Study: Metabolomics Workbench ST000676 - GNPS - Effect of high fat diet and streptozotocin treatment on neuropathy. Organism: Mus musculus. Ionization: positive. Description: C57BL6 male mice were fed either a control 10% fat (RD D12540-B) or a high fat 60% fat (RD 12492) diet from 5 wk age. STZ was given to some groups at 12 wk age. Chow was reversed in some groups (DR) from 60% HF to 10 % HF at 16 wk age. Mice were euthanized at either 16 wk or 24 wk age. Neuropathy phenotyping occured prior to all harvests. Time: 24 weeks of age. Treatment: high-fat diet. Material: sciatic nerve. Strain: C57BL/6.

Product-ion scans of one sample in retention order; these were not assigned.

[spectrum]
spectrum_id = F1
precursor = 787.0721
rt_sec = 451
184.0727,1.00
185.0753,0.07
264.2689,0.10
588.5670,0.21
589.5825,0.04
606.5771,0.27
607.5825,0.05
768.6353,0.62
769.6404,0.17
787.0662,0.03

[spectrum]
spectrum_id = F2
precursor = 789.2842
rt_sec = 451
86.0974,0.03
124.9996,0.07
184.0728,1.00
185.0756,0.15
786.0975,0.02
787.0991,0.06

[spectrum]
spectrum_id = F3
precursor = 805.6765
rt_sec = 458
184.0731,0.25
392.2915,0.10
393.2965,0.08
413.3056,0.16
414.3080,0.24
606.5536,0.03
643.6308,0.03
664.5715,0.14
747.6201,0.07
805.6674,1.00

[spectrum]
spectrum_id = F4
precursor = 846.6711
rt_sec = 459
184.0725,0.11
661.6114,0.68
788.6153,1.00

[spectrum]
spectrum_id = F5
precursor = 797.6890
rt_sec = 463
264.2685,0.10
265.2718,0.06
599.5930,0.11
616.6030,0.07
617.6058,0.35
635.6156,0.06
656.5674,0.06
779.6567,1.00

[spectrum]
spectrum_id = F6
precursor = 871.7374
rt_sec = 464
184.0738,0.13
685.6117,0.04
686.6168,0.31
788.6105,0.08
808.6662,0.04
813.6808,1.00

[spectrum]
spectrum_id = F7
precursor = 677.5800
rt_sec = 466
59.0619,0.32
264.2374,0.09
379.2824,0.67
380.2877,1.00
381.3076,0.08
406.3057,0.08
600.5012,0.54
600.5261,0.10
642.4924,0.09
660.5318,0.59

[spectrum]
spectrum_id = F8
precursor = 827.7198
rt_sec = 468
264.2678,0.08
265.2705,0.05
617.6033,0.05
628.6024,0.05
629.6067,0.28
631.6189,0.04
646.6108,0.06
647.6165,0.35
665.6243,0.05
809.6691,1.00

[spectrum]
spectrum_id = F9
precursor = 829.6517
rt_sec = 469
184.0731,0.13
629.5966,0.04
630.5999,0.08
631.6130,0.18
647.6145,0.09
648.6218,0.07
649.6210,0.24
667.6454,0.07
769.5204,0.17
811.6722,1.00

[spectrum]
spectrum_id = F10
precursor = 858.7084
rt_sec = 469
184.0719,0.08
673.6085,0.26
673.6316,0.12
679.6453,0.05
800.6822,0.05
813.7009,0.02
823.6210,0.02
841.5185,0.02
841.6996,0.02
858.6980,1.00

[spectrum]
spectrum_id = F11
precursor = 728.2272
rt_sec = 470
265.2524,0.03
292.2990,0.03
305.2805,0.03
337.2614,0.03
339.2888,1.00
390.2777,0.60
392.2836,0.04
462.2906,0.06
464.3169,0.04
587.5382,0.35

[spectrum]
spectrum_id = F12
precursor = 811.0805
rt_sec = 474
264.2673,0.27
282.2784,0.07
600.6074,0.06
612.6061,0.34
614.6218,0.07
630.6161,0.82
631.6251,0.08
648.6278,0.13
792.6689,1.00
793.6716,0.16

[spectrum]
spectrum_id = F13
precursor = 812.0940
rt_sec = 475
264.2687,0.24
265.2722,0.18
612.6096,0.05
613.6121,0.28
615.6274,0.05
630.6193,0.16
631.6219,0.75
649.6332,0.12
793.6745,1.00
794.6766,0.09

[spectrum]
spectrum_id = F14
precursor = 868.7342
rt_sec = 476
59.0630,0.03
184.0730,0.01
264.2682,0.03
612.6015,0.04
630.6183,0.13
648.6279,0.02
792.6718,0.31
810.6821,0.10
865.9653,0.01
868.7332,1.00

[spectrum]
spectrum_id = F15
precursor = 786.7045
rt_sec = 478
184.0728,0.13
264.2682,0.10
265.2704,0.10
266.2755,0.04
588.5956,0.12
604.5979,0.05
605.6014,0.11
606.6108,0.57
624.6281,0.50
768.6609,1.00

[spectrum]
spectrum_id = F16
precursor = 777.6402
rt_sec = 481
184.0729,0.08
185.0753,0.03
385.2712,0.02
634.5862,0.24
635.5907,0.22
636.5900,1.00

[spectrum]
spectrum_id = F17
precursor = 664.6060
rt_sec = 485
270.2299,0.10
287.2373,0.11
288.2390,0.21
341.3055,0.57
342.3096,1.00
343.3115,0.59
362.2776,0.20
363.2774,0.14
629.5397,0.49
647.5523,0.78

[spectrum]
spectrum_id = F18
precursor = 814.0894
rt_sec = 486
184.0731,0.60
284.2953,0.05
615.6270,0.04
632.6345,0.14
633.6364,0.68
634.6401,0.03
650.6445,0.21
651.6471,1.00
652.6506,0.06
795.6787,0.09

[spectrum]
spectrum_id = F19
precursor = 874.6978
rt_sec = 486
184.0727,0.09
689.6429,0.46
816.6476,1.00

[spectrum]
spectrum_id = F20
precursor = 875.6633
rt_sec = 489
184.0720,0.08
689.6355,0.03
690.6462,0.31
816.6511,0.08
817.6506,1.00

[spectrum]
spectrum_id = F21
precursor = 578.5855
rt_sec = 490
266.2856,0.19
268.3135,0.01
284.2942,0.04
312.3275,0.08
560.5748,0.25
576.6863,0.01
578.5850,1.00

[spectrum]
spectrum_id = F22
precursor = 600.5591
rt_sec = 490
264.2679,0.57
264.2896,0.07
299.2553,0.04
313.2736,0.43
327.2885,0.50
341.3065,0.05
415.2405,0.04
565.5117,1.00
582.5920,0.04
583.5204,0.10

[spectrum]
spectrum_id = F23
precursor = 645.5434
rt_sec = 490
189.1629,0.08
264.2691,0.19
265.2771,0.21
269.2283,0.18
278.2774,0.17
283.2787,0.11
287.2362,0.30
341.3032,1.00
627.5337,0.38
627.6205,0.19

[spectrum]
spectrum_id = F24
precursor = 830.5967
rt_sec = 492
264.2694,0.05
265.2708,0.05
631.6193,0.07
632.6260,0.25
633.5782,0.09
649.6314,0.10
650.6381,0.41
668.6539,0.45
812.6882,1.00
830.5889,0.04

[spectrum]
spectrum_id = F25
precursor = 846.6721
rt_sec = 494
264.2684,0.05
630.6173,0.04
631.6198,0.22
648.6287,0.05
649.6331,0.28
661.6126,0.12
788.6172,0.18
811.6844,1.00
829.6946,0.65
846.6756,0.52

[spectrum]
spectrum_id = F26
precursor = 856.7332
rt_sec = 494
395.3501,0.06
657.6423,0.06
658.6399,0.21
659.5988,0.20
675.6536,0.07
676.6518,0.27
677.6096,0.08
694.6595,0.06
780.6800,0.11
838.7021,1.00

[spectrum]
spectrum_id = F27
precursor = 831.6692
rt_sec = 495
264.2672,0.05
265.2708,0.05
631.6191,0.08
632.6226,0.09
633.6272,0.18
649.6278,0.08
650.6342,0.11
651.6378,0.23
669.6495,0.04
813.6910,1.00

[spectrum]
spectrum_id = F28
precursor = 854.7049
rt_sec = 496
184.0718,0.02
264.2674,0.07
644.6305,0.05
656.6306,0.28
658.6507,0.03
674.6443,0.36
692.6561,0.05
836.6967,1.00
854.6982,0.81

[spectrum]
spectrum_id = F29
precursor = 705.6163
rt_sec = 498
405.3012,0.12
406.3037,0.16
407.3150,0.63
408.3188,0.78
409.3314,0.14
410.3330,0.17
599.5048,0.13
600.5070,1.00
670.5504,0.05
688.5572,0.50

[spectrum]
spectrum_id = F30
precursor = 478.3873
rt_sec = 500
88.1112,1.00
427.8279,0.04
461.4434,0.04
478.3872,0.58
